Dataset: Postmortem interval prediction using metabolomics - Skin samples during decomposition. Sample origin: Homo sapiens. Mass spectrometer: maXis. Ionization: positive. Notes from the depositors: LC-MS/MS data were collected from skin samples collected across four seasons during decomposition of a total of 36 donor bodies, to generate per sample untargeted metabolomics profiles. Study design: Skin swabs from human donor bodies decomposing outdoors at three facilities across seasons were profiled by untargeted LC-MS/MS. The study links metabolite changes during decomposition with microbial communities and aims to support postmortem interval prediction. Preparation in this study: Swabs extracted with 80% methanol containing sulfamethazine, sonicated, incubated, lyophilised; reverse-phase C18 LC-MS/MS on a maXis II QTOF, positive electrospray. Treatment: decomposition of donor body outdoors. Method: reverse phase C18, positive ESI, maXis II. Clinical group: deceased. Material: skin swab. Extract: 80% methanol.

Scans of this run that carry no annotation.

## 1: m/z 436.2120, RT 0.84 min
105.0718=250
106.0709=51
122.0629=147
122.0969=1000
123.0946=78
233.0828=32
234.0630=43
253.0713=49
275.1260=31
337.0817=31
337.1105=50

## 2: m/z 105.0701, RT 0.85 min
103.0509=16
105.0696=1000

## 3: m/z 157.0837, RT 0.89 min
97.0626=173
157.0834=1000

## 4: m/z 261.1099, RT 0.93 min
161.0622=82
216.1127=58
225.0972=78
227.1798=82
243.0995=88
243.1440=130
261.1081=1000

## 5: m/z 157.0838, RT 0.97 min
128.8470=286
139.0721=1000

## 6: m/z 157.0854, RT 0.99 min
155.0898=39
157.0824=1000

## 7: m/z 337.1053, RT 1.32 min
336.1524=76
336.9784=28
337.0500=209
337.1013=1000

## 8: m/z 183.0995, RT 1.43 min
123.6849=279
177.9539=1000

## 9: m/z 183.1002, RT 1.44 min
159.9987=53
160.9129=53
183.1002=1000

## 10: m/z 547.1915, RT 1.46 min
174.1539=58
233.0797=276
234.0849=76
248.0622=49
336.9605=50
337.1049=1000
338.0980=178
339.0885=45
544.2035=55

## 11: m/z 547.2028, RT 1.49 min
229.1534=77
233.0824=229
279.7857=33
335.9675=57
336.9945=103
337.1060=1000
338.1066=110
339.1046=79
365.1287=132
420.0388=87

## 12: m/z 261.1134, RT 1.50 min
206.8469=54
261.1100=1000

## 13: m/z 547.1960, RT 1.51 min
186.2002=125
233.0753=350
273.7433=31
337.1055=1000
338.0136=70
338.0661=45
338.1116=205
339.0931=71
357.1945=64
365.2353=33

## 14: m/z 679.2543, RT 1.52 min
337.1056=398
338.1151=54
365.0287=31
365.1360=1000
366.1352=290
367.1364=41

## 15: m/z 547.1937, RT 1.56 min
231.1775=92
233.0866=278
336.9654=58
337.0668=270
337.1051=1000
337.1469=70
338.0610=77
338.0908=151
338.1141=164
365.0552=86
414.1100=49

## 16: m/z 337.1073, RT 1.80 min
132.0358=20
331.2148=15
337.1030=1000

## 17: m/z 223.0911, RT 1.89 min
108.9699=281
204.0627=687
205.8539=281
206.1189=1000

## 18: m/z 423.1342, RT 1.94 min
123.0379=115
139.0179=77
139.0432=312
165.0573=111
168.1224=89
182.0590=71
203.0687=80
207.0366=103
223.0742=65
223.0943=167
249.0714=175
253.0826=97
266.1219=108
290.9847=54
291.0261=94
291.0855=1000
292.0464=38
292.0940=218
305.0008=109
314.2105=78
357.2524=71
366.1474=51

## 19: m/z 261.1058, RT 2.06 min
104.5848=67
217.1268=148
261.1077=1000

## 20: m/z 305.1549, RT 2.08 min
137.0508=94
167.0344=61
184.8766=46
185.0974=145
234.0065=166
267.0620=173
270.1657=184
277.0558=151
281.9843=138
305.1527=1000

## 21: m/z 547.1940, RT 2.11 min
213.0502=92
233.0790=286
235.0434=84
245.9097=102
259.0886=68
277.0628=57
284.1666=74
293.0995=57
303.0842=120
325.1707=54
335.1848=72
336.9920=93
337.0329=107
337.0980=1000
337.4185=41
338.0782=50
338.1078=130
365.1424=51
371.1201=102
435.1290=83
457.0965=60
528.2126=57

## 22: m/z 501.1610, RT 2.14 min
145.0604=530
201.1627=870
261.1102=560
265.1469=250
267.1297=620
269.1398=390
311.1752=250
337.1035=1000
339.1060=300
345.1065=430
366.1411=490
369.1279=260
377.3526=450
437.2726=390
451.0891=180
499.1499=320

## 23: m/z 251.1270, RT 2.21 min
175.2373=39
180.4786=39
193.7078=39
251.1308=1000

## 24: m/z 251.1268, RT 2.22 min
146.0827=310
217.1653=862
233.2381=190
234.1365=1000

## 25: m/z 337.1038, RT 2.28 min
108.9116=9
238.1482=10
295.0521=15
298.1220=10
313.0269=10
313.1962=9
337.1040=1000

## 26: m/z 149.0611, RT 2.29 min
105.0270=232
149.0611=1000

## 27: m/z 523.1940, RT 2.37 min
112.0821=117
154.0743=110
192.0784=142
219.0963=125
224.0738=106
230.0679=100
241.1381=146
247.0774=165
265.1090=112
267.1163=133
285.1699=157
287.1759=210
293.0345=102
314.1243=108
337.1032=1000
338.0605=112
338.1126=328
339.0975=199
361.1273=133
439.1157=144
502.9598=102
520.9038=138

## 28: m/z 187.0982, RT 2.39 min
95.0847=352
145.0800=256
169.0770=281
170.1397=271
187.0991=1000

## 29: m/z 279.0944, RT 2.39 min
124.0905=178
189.0811=140
204.0453=120
213.0891=98
213.1209=165
215.1037=115
216.1232=100
218.1327=115
221.9994=45
225.1544=90
242.0373=150
243.1576=130
251.0874=93
261.1341=60
262.1768=183
262.9978=128
263.1127=113
267.9901=108
279.0938=1000

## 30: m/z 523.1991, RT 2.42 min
164.0450=47
211.1398=59
215.0041=68
237.0815=78
247.0763=70
251.0739=69
257.0654=66
263.1680=82
288.1489=80
293.0966=55
319.1017=60
323.1136=60
327.0946=62
336.6786=101
337.0345=95
337.1007=1000
338.0532=128
338.0970=131
339.0968=62
442.9444=79
463.3421=55
485.2368=50

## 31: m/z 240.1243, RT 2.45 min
105.0246=96
121.1142=31
168.1329=83
177.1261=64
192.9798=63
195.0468=85
207.0362=71
223.0987=66
240.1232=1000

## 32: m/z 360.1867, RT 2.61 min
135.1170=205
150.0743=169
163.0561=178
163.0768=1000
164.0823=139
164.0923=154
167.1038=151
184.0426=99
204.0550=120
211.0754=139
215.1364=160
237.1588=166
246.0800=93
249.0599=160
258.1753=123
295.2059=99
307.1685=139
314.2058=90
341.1933=120
342.1723=169
358.1478=123
358.2946=105

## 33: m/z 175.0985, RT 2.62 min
97.0636=65
111.0542=83
139.0818=54
141.1013=25
157.0426=94
157.0622=162
157.0875=412
164.1630=25
175.0984=1000

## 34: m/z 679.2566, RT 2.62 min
191.0753=31
231.0314=30
337.0319=48
337.1104=608
338.1109=77
365.1388=1000
366.1346=182
367.1645=60

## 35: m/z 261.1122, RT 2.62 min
130.0580=92
132.0768=184
133.0551=109
175.0554=123
207.1036=67
208.1486=86
225.0860=82
235.8038=38
259.1300=86
261.1117=1000

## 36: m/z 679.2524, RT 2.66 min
255.1228=32
337.0241=36
337.0483=40
337.1061=676
338.1087=160
364.1420=31
365.0535=74
365.1353=1000
366.0474=62
366.1422=243
367.1315=48
413.0788=32
449.2123=50

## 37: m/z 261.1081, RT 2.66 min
127.1057=49
146.0530=75
186.1405=104
191.1547=90
199.1209=40
200.1425=33
207.1111=97
208.1441=88
209.1602=88
217.0745=64
221.0909=28
227.1146=113
227.1637=151
246.1675=59
256.1158=106
261.1063=1000

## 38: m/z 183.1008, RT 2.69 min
124.0670=44
125.0587=130
137.0688=78
137.1270=130
138.1129=118
155.0748=131
167.1430=80
168.0409=48
177.8990=70
183.0970=1000

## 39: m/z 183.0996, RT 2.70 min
97.9699=203
148.9640=118
165.0761=82
170.0612=179
183.0971=1000

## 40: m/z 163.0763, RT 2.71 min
105.0356=1000

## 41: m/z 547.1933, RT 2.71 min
181.0512=39
195.0752=39
204.1031=35
207.0574=40
232.1327=38
233.0818=159
246.1429=51
247.1623=39
261.0985=67
270.1668=31
285.1629=30
308.1486=39
337.0407=58
337.1014=1000
338.0509=32
338.1091=258
339.1071=39
339.1349=43
365.0803=33
365.1321=72
401.1686=32
545.2692=34

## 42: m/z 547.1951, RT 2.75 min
141.0486=36
160.9769=32
166.0901=46
175.1433=44
181.0277=53
233.0826=128
235.0783=32
237.1110=37
255.0252=56
261.1127=34
273.0558=43
282.9647=34
336.1283=38
336.1519=42
336.9984=65
337.0501=171
337.1022=1000
338.0729=56
339.0720=38
383.1399=44
511.2710=34
544.6311=36

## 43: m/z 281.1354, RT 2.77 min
81.0730=129
123.0794=102
163.0252=104
165.0785=53
181.0670=64
218.1597=54
244.1191=29
245.0499=67
245.2352=77
252.0661=59
262.1803=163
281.1343=1000

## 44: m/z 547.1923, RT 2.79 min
163.0867=33
181.0562=43
223.0703=43
227.1326=55
233.0719=152
243.0579=53
245.1773=36
268.0966=44
278.0756=38
281.1302=43
283.1964=53
285.0719=47
291.1075=61
305.1514=38
308.1176=50
329.0874=34
337.1046=1000
338.1157=298
339.1141=104
341.1665=38
532.0861=33
545.1981=36

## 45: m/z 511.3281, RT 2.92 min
133.1013=122
155.0638=100
181.0426=83
199.0775=102
233.0673=71
255.0873=90
255.1306=139
261.1038=75
267.1565=1000
268.1606=153
269.1356=143
284.1217=110
286.0978=114
299.1354=122
365.1306=90
390.1539=94
445.2048=94
455.0948=90
462.9228=136
464.1087=75
469.1244=73
509.2460=118

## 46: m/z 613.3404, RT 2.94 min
113.0481=339
119.9627=273
181.0378=290
221.0280=269
225.1250=277
263.1173=245
267.0366=310
267.0596=294
267.0978=269
267.1592=1000
268.1555=739
269.1677=608
272.0921=294
283.1408=290
286.1313=233
300.1053=241
313.1227=233
348.1356=233
365.1217=294
367.1355=428
367.1785=286
369.2252=555

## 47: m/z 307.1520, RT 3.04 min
99.0724=47
142.0441=16
157.1004=59
166.0311=37
185.0974=50
206.0706=39
208.0191=30
223.0720=43
224.9436=13
225.0060=20
226.1758=12
247.0899=35
251.0585=21
251.0796=51
263.0905=40
265.1292=51
289.1498=49
291.0518=38
305.1285=25
305.1624=77
307.1485=1000

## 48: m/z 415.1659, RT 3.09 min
125.0567=68
143.1120=83
167.1063=63
169.0452=70
209.0526=58
211.0778=64
227.0577=100
227.0875=135
228.0696=87
229.0677=98
229.1099=85
245.0748=239
246.0769=63
259.1636=79
263.0824=547
294.0656=73
297.1662=72
301.1353=69
303.1445=95
354.2015=60
365.1912=73
415.1666=1000

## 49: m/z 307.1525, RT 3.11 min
109.0619=34
111.1021=45
121.0661=73
125.0278=38
136.9686=39
175.0400=41
177.0970=28
185.1288=43
194.0392=26
194.0648=63
194.0887=113
209.0912=27
245.0403=28
273.1368=31
273.1621=37
287.1240=33
288.1217=35
289.1343=20
291.1385=36
291.1696=103
305.1293=40
307.1544=1000

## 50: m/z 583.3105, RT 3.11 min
95.0853=172
149.0621=196
175.0899=169
191.0754=199
197.0670=157
227.0631=181
228.8590=181
261.0306=214
267.1170=399
267.1557=916
268.1613=230
269.1238=163
291.1052=193
299.1215=184
315.0684=166
337.1041=628
338.0765=181
344.1763=169
366.1420=284
395.1987=1000
396.1761=196
396.2032=317

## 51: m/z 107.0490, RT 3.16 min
94.8393=36
107.0507=1000

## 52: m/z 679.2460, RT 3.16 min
202.1448=37
335.1828=31
337.0475=84
337.1066=564
338.1066=198
363.1579=40
365.1352=1000
365.1871=51
366.1388=265
367.1763=38

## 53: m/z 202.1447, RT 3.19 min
86.0999=330
87.0955=57
95.0158=51
125.0988=48
131.9397=60
132.1015=1000
133.1028=216
156.1397=914
184.1382=259
185.1420=60
202.1475=590

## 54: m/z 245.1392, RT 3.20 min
108.0556=46
119.0874=74
121.1077=16
173.0930=25
177.0005=50
177.1102=59
181.1240=97
184.1370=77
185.1047=46
198.1411=47
198.1843=55
198.8508=32
226.1385=63
227.1244=63
232.0612=53
239.0981=35
245.1417=1000

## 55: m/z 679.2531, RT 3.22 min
335.1842=47
337.1053=554
338.1125=151
365.1359=1000
365.1968=53
366.1426=220
367.1410=63

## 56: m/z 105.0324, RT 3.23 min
78.0005=45
105.0327=1000

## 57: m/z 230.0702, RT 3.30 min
105.0217=663
106.0416=343
135.1125=483
145.0202=302
150.0107=337
150.0620=1000
160.9558=215
160.9810=372
173.1378=163
179.1504=244
197.0112=413
198.0134=320
207.0448=314
212.0594=419
212.0937=372
212.1299=442
213.0674=180
215.0020=407
215.0212=820
216.0358=169
225.0694=227
230.0675=646

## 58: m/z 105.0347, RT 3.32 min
91.0567=84
105.0344=1000

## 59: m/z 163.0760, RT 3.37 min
88.7828=33
105.0287=247
122.7367=32
123.2526=32
163.0778=1000

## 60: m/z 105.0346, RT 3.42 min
77.0375=75
95.0548=31
105.0356=1000

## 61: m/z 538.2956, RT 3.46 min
89.0569=471
133.0832=142
155.0970=133
202.1173=153
204.0987=156
243.1064=137
249.1017=176
269.1685=137
277.1089=146
317.1121=167
337.1045=259
365.1350=272
366.1544=135
369.1196=201
375.1862=156
393.1863=135
503.2393=181
527.3012=181
535.2798=174
535.3039=169
535.8204=174
538.2984=1000

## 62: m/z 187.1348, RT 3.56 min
95.0772=986
105.0375=1000
124.1132=681
127.0972=458
133.1092=639
143.1660=486
163.9678=986
175.0276=944
181.1771=722
181.9751=694
185.0369=792

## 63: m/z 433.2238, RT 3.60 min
86.0965=215
167.0734=269
176.1067=231
189.1168=231
204.1481=219
230.1389=231
232.1342=223
233.0663=231
235.1024=227
289.1100=227
299.1198=310
307.1715=1000
308.1418=306
316.1337=277
318.0937=236
349.1711=240
361.1902=302
365.1221=227
399.1861=231
431.1940=355
431.2575=335
431.3213=302
